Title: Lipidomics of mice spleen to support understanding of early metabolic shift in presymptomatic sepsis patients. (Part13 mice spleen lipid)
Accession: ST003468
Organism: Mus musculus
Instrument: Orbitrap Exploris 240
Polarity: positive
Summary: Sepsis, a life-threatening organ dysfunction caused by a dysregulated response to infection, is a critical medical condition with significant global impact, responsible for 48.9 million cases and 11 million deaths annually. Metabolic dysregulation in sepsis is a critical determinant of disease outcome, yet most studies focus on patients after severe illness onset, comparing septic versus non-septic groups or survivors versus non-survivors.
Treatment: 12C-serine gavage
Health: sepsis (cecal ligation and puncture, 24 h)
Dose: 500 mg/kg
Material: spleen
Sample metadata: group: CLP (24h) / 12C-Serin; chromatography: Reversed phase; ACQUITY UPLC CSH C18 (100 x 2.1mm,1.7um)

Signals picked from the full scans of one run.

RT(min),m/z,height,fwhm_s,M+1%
1.43,298.082,6.5e7,5,-
1.43,355.070,4.9e7,5,28
1.43,299.078,4.0e7,5,16
1.43,281.051,3.8e7,5,-
1.43,225.043,3.7e7,5,-
1.43,224.062,3.6e7,5,10
1.43,225.061,3.0e7,5,-
1.43,300.061,2.7e7,5,-
1.43,485.113,2.4e7,7,39
1.43,202.078,2.2e7,5,13
1.43,301.058,1.8e7,5,19
1.43,467.125,1.6e7,5,24
1.43,429.089,1.6e7,4,31
1.43,227.022,1.2e7,5,-
1.43,248.059,8.8e6,5,-
1.43,449.115,7.4e6,4,27
1.44,604.363,1.4e7,3,36
1.44,531.274,8.6e6,4,37
1.45,501.086,1.6e7,7,48
1.53,523.097,7.0e6,4,46
1.88,523.097,9.5e6,3,43
1.88,428.373,7.8e6,5,27
1.92,524.371,2.1e7,5,29
2.00,575.105,1.9e7,8,52
2.00,597.224,9.5e6,8,-
2.01,537.149,3.7e8,5,50
2.01,519.139,1.4e8,5,49
2.01,355.070,1.3e8,5,29
2.01,223.064,7.3e7,5,-
2.01,445.120,2.3e7,5,46
2.01,559.131,1.9e7,6,-
2.01,315.093,1.9e7,5,20
2.01,375.094,1.9e7,5,20
2.01,281.052,1.1e7,5,-
2.01,285.009,9.0e6,4,-
2.01,224.063,8.9e6,6,-
2.01,298.347,8.0e6,3,-
2.01,227.022,7.1e6,5,-
2.02,554.176,1.6e9,5,51
2.02,371.101,1.4e9,5,32
2.02,202.078,4.9e7,5,12
2.02,297.082,2.1e7,6,22
2.02,225.043,1.9e7,5,-
2.02,560.132,1.1e7,6,-
2.02,203.086,8.6e6,5,-
2.02,225.061,7.8e6,6,-
2.02,561.130,7.2e6,6,-
2.03,299.062,2.2e7,5,-
2.04,596.223,1.9e7,8,-
2.05,582.207,1.3e8,6,49
2.05,568.191,7.2e6,7,46
2.06,284.331,1.0e7,5,21
2.17,745.514,9.2e6,4,40
2.18,686.574,1.4e7,6,41
2.18,353.266,1.2e7,4,20
2.20,691.530,1.3e7,7,-
2.25,371.101,1.7e8,5,33
2.25,355.070,2.6e7,5,28
2.26,440.410,1.2e8,4,30
2.29,540.124,8.6e6,6,48
2.37,519.139,7.7e6,5,49
2.42,690.141,7.5e6,4,62
2.43,429.089,1.8e7,4,40
2.43,447.099,8.5e6,5,40
2.44,582.207,7.7e6,5,58
2.92,650.125,1.2e7,8,-
2.92,629.142,1.1e7,5,-
2.93,628.195,3.2e9,7,59
2.93,371.101,3.4e8,6,29
2.93,611.168,1.5e8,7,55
2.93,445.120,1.1e8,6,41
2.93,202.078,8.6e7,4,9
2.93,355.070,6.6e7,5,31
2.93,389.112,2.4e7,6,35
2.93,670.242,2.0e7,9,-
2.93,225.043,1.8e7,5,-
2.93,241.074,1.3e7,6,-
2.93,285.010,7.9e6,5,-
2.94,223.064,2.3e8,7,-
2.94,593.158,8.6e7,7,58
2.94,224.062,2.9e7,6,9
2.94,225.060,2.5e7,7,-
2.94,633.151,1.6e7,7,61
2.94,203.086,1.6e7,4,-
2.94,429.089,1.2e7,5,28
2.94,297.083,9.0e6,5,-
2.95,649.124,1.9e7,8,-
2.95,299.062,1.2e7,6,28
2.95,672.241,8.9e6,8,42
2.96,656.226,1.8e8,6,59
2.96,642.209,7.1e6,5,-
2.97,651.123,8.0e6,8,-
2.99,671.243,1.0e7,9,-
3.05,614.142,1.3e7,5,61
3.15,742.637,1.6e7,5,45
3.16,381.298,3.3e7,4,23
3.16,747.592,1.1e7,6,44
3.16,801.576,8.6e6,4,53
3.20,614.143,4.3e7,4,55
3.24,445.120,3.3e8,4,42
3.24,522.204,2.9e8,4,46
3.24,429.089,1.8e7,4,40
3.24,550.235,1.6e7,3,41
3.24,505.178,8.7e6,4,43
3.24,202.078,7.4e6,5,13
3.24,449.115,7.2e6,4,31
3.26,630.173,1.4e7,3,58
3.27,554.176,5.5e7,4,51
3.27,519.139,3.4e7,3,49
3.27,447.099,1.1e7,3,38
3.28,468.441,6.6e7,4,31
3.28,503.108,1.1e7,4,52
3.29,524.129,1.2e7,4,50
3.29,568.192,8.6e6,3,47
3.29,507.103,8.2e6,4,44
3.29,778.212,7.1e6,4,67
3.44,371.101,7.1e7,4,32
3.44,478.178,6.3e7,4,43
3.44,297.082,1.2e7,4,-
3.44,355.070,8.0e6,5,27
3.45,593.158,9.5e6,4,52
3.45,723.588,8.9e6,4,47
3.45,431.068,7.9e6,4,40
3.45,362.298,7.7e6,4,41
3.45,656.226,7.3e6,4,58
3.47,630.172,6.2e7,3,56
3.47,538.145,2.0e7,4,50
3.47,595.135,1.5e7,3,57
3.47,658.204,1.4e7,4,58
3.47,635.129,1.0e7,3,55
3.47,521.118,8.0e6,4,51
3.59,538.144,2.6e8,4,49
3.59,521.118,2.1e8,4,47
3.59,566.176,1.4e7,4,51
3.59,299.062,9.0e6,4,-
3.70,532.391,3.4e7,4,33
3.70,459.302,9.7e6,3,29
3.70,476.329,9.5e6,3,31
3.72,540.426,1.8e7,4,37
3.73,758.276,3.1e7,7,-
3.75,702.214,4.5e9,5,65
3.75,445.120,8.7e7,5,35
3.75,667.177,7.9e7,5,69
3.75,371.101,7.6e7,5,30
3.75,202.078,6.4e7,5,10
3.75,223.064,3.9e7,5,-
3.75,355.070,3.2e7,5,32
3.75,429.089,2.9e7,5,31
3.75,315.093,2.6e7,5,26
3.75,297.082,2.1e7,5,22
3.75,707.168,1.7e7,6,-
3.75,359.028,1.4e7,5,27
3.75,725.142,1.0e7,7,61
3.75,709.167,1.0e7,5,55
3.76,730.245,6.4e7,8,66
3.76,685.187,5.2e7,5,62
3.76,759.277,2.3e7,7,67
3.76,744.262,2.1e7,7,61
3.76,463.131,1.9e7,3,25
3.76,299.062,1.8e7,5,21
3.76,203.086,1.3e7,5,-
3.76,225.043,1.1e7,5,-
3.76,519.139,9.8e6,5,41
3.76,285.010,9.2e6,4,-
3.77,708.169,1.3e7,5,-
3.77,704.293,1.2e7,5,-
3.78,723.142,2.0e7,7,62
3.79,593.158,3.9e7,5,-
3.79,594.158,2.6e7,5,55
3.80,628.194,2.3e7,7,60
3.80,521.118,7.3e6,3,47
3.93,338.342,2.2e7,4,23
3.93,675.677,1.6e7,4,52
3.96,688.162,3.7e7,6,60
4.04,669.155,1.4e7,4,59
4.04,822.147,9.9e6,4,75
4.04,706.192,8.7e6,3,50
4.05,732.223,1.1e7,5,68
4.09,538.181,8.7e6,5,48
4.12,667.176,6.1e7,4,64
4.12,595.137,1.7e7,4,56
4.12,505.087,7.1e6,4,39
4.13,730.245,8.9e6,5,71
4.16,596.223,8.4e8,4,55
4.16,519.139,1.2e8,4,50
4.16,624.254,2.5e7,4,53
4.16,202.078,9.0e6,5,14
4.16,371.101,8.2e6,5,28
4.16,503.107,7.7e6,4,42
4.21,642.211,1.2e7,5,57
4.30,538.181,7.2e6,5,47
4.36,762.180,1.7e8,7,72
4.37,822.147,1.0e7,5,78
4.41,790.212,1.3e7,7,77
4.44,780.191,8.7e6,5,67
4.47,552.197,1.6e8,5,52
4.47,371.101,3.0e7,5,31
4.47,445.120,1.2e7,5,41
4.51,801.552,9.3e6,5,55
4.57,612.163,4.3e8,5,58
4.57,595.137,2.2e7,5,60
4.57,640.195,8.9e6,5,57
4.72,552.197,3.1e7,4,51
4.74,832.295,4.2e7,8,73
4.75,445.120,2.1e7,5,36
4.75,356.070,1.0e7,4,-
4.75,223.064,9.0e6,6,-
4.75,803.245,8.6e6,6,-
4.75,503.107,8.1e6,5,51
4.76,776.232,4.3e9,7,73
4.76,741.195,6.1e7,6,-
4.76,202.078,5.5e7,6,11
4.76,742.196,5.0e7,6,72
4.76,371.101,3.0e7,5,32
4.76,355.070,2.6e7,6,-
4.76,797.161,2.3e7,8,59
4.76,299.062,2.2e7,5,16
4.76,781.186,2.0e7,5,53
4.76,818.281,1.9e7,9,75
4.76,777.159,1.8e7,5,-
4.76,778.157,1.5e7,7,-
4.76,359.028,1.3e7,5,29
4.76,429.089,1.1e7,5,29
4.76,389.112,8.8e6,5,-
4.76,225.043,7.5e6,5,-
4.76,519.139,7.1e6,5,-
4.77,804.264,8.6e7,8,81
4.77,807.262,3.3e7,8,34
4.77,203.086,1.5e7,5,-
4.77,779.325,8.0e6,7,-
4.80,820.282,1.2e7,8,58
4.81,806.263,4.7e7,8,-
4.82,670.468,1.8e7,5,41
4.83,726.530,1.8e7,4,45
4.87,552.197,1.8e7,5,46
4.94,762.180,2.2e8,5,71
4.94,745.154,9.8e6,5,64
4.94,790.211,8.0e6,7,70
4.95,702.214,8.9e6,48,-
4.97,836.199,1.5e7,6,81
5.01,519.139,1.2e7,5,45
5.02,568.457,2.0e7,5,37
5.26,686.183,2.6e7,5,64
5.26,669.155,8.7e6,5,66
5.31,762.180,2.3e8,5,70
5.31,804.226,9.9e6,7,78
5.31,783.110,9.0e6,7,75
5.31,767.135,8.6e6,6,65
5.32,790.212,2.9e7,6,73
5.35,612.200,1.0e7,7,57
5.38,854.569,7.9e6,7,55
5.41,698.273,2.7e7,6,61
5.43,670.242,9.5e8,5,63
5.43,912.197,1.8e7,6,81
5.43,355.070,9.2e6,5,29
5.44,593.158,3.0e7,5,56
5.44,202.078,8.5e6,5,11
5.47,716.229,1.0e7,5,64
5.56,762.181,4.9e7,5,71
5.56,818.242,7.3e6,6,79
5.57,790.212,1.5e7,6,75
5.68,912.197,2.6e7,6,88
5.68,612.200,1.3e7,7,62
5.68,968.260,8.1e6,6,88
5.69,940.228,1.6e7,5,83
5.71,830.569,1.0e7,14,52
5.76,686.182,3.0e8,6,65
5.76,742.245,2.7e7,5,67
5.76,780.554,1.6e7,7,52
5.76,730.538,8.2e6,9,46
5.77,836.199,2.5e7,6,76
5.84,912.197,4.7e7,6,85
5.84,940.229,1.3e7,7,79
5.85,968.260,1.8e7,6,84
5.89,626.216,2.8e8,6,59
5.89,371.101,1.4e7,6,30
5.89,654.247,9.5e6,6,61
5.98,762.180,5.1e7,6,69
5.99,756.554,2.7e7,7,46
5.99,790.212,9.6e6,5,73
6.00,593.158,2.1e7,6,60
6.08,702.214,2.9e7,5,62
6.08,685.187,1.5e7,5,-
6.08,686.186,1.2e7,5,-
6.08,687.185,9.4e6,6,46
6.08,595.136,9.3e6,5,53
6.09,806.570,3.9e7,7,49
6.13,878.283,8.7e7,10,79
6.14,816.215,2.2e7,6,-
6.14,850.337,2.0e7,7,-
6.14,894.302,1.4e7,10,-
6.14,852.335,1.1e7,7,37
6.14,853.357,8.5e6,8,-
6.15,371.101,1.1e7,7,35
6.15,359.029,1.1e7,8,33
6.15,445.120,8.9e6,7,44
6.16,355.070,2.3e7,7,27
6.16,285.010,7.8e6,5,-
6.16,891.276,7.8e6,8,-
6.17,850.252,3.6e9,7,79
6.17,906.314,5.8e7,9,75
6.17,815.214,2.9e7,7,-
6.17,892.299,2.4e7,9,72
6.17,817.213,2.2e7,7,54
6.17,871.180,1.8e7,8,73
6.17,852.165,1.3e7,6,64
6.17,203.086,9.2e6,6,-
6.17,857.202,8.8e6,5,51
6.17,268.978,8.4e6,7,-
6.17,895.301,7.1e6,10,77
6.19,202.078,3.8e7,6,-
6.19,299.062,1.3e7,8,-
6.25,564.251,9.2e6,5,47
6.27,626.216,3.2e7,5,53
6.29,730.245,2.2e7,7,69
6.32,702.214,2.0e8,6,64
6.32,685.187,5.2e7,6,68
6.32,595.137,4.4e7,5,52
6.32,744.260,7.6e6,8,70
6.32,723.143,7.4e6,8,65
6.35,782.569,5.4e7,7,44
6.35,836.199,3.7e7,6,76
6.35,819.173,7.5e6,6,-
6.36,698.499,1.5e7,6,46
6.36,912.197,9.6e6,7,91
6.37,754.562,1.6e7,7,52
6.46,626.216,2.0e7,9,58
6.48,760.201,9.4e6,5,71
6.54,707.169,1.4e7,10,68
6.55,595.137,1.2e8,7,57
6.55,667.177,6.0e7,7,60
6.55,685.187,3.1e7,7,-
6.55,686.187,2.2e7,7,71
6.55,651.145,1.1e7,7,66
6.56,702.214,6.3e8,7,66
6.56,730.245,4.3e7,11,67
6.56,723.143,1.2e7,10,69
6.56,728.229,1.1e7,7,71
6.56,745.261,1.0e7,11,71
6.56,202.078,9.3e6,7,10
6.56,579.106,8.1e6,7,51
6.57,563.074,1.0e7,7,58
6.59,709.168,7.2e6,10,47
6.61,744.260,1.4e7,12,-
6.61,832.585,9.3e6,12,57
6.62,759.588,9.5e6,5,40
6.63,912.197,1.3e7,22,85
6.63,756.554,1.2e7,7,51
6.65,744.554,1.1e7,7,49
6.73,703.575,2.7e8,7,44
6.74,725.557,7.9e6,6,44
6.78,836.199,1.0e7,7,80
6.81,806.569,9.4e7,9,52
6.90,706.538,3.8e7,9,42
7.02,738.647,7.1e6,9,45
7.03,832.585,1.1e7,11,54
7.08,836.544,1.0e7,9,52
7.08,686.219,7.3e6,9,65
7.17,732.554,1.1e8,16,44
7.19,744.261,8.3e8,7,70
7.19,772.292,2.9e7,7,70
7.19,667.177,1.1e7,7,59
7.20,202.078,9.6e6,7,10
7.21,790.247,7.3e6,7,62
7.23,536.165,2.5e7,7,48
7.23,760.201,1.2e7,7,72
7.28,904.591,2.6e7,7,53
7.34,782.569,7.3e8,7,49
7.34,764.523,4.7e7,7,48
7.34,804.551,2.6e7,9,45
7.50,816.263,1.2e7,7,76
7.50,857.185,8.2e6,8,-
7.51,760.201,1.3e8,8,73
7.51,873.160,8.7e6,8,80
7.52,894.277,1.4e7,8,80
7.52,858.186,7.6e6,8,-
7.53,880.262,3.3e7,8,78
7.53,908.293,1.9e7,8,83
7.54,852.230,1.3e8,7,79
7.54,817.194,1.6e7,7,79
7.54,836.199,1.5e7,7,77
7.56,705.591,7.8e6,8,47
7.57,808.585,1.4e8,10,51
7.57,790.538,1.3e7,10,52
7.57,686.219,9.8e6,10,61
7.58,812.544,1.8e7,8,48
7.63,758.569,6.9e8,8,48
7.63,202.078,7.3e6,14,12
7.64,780.551,1.8e7,8,45
7.65,669.155,1.6e7,8,62
7.67,776.232,1.4e8,8,76
7.67,741.195,8.5e7,7,73
7.67,818.279,9.8e6,9,78
7.67,797.161,7.5e6,8,77
7.69,804.264,3.0e7,8,72
7.84,700.234,2.1e8,8,67
7.84,728.266,8.6e6,7,72
7.87,852.229,1.2e7,7,79
7.90,784.585,1.4e8,8,50
7.90,740.522,4.4e7,8,46
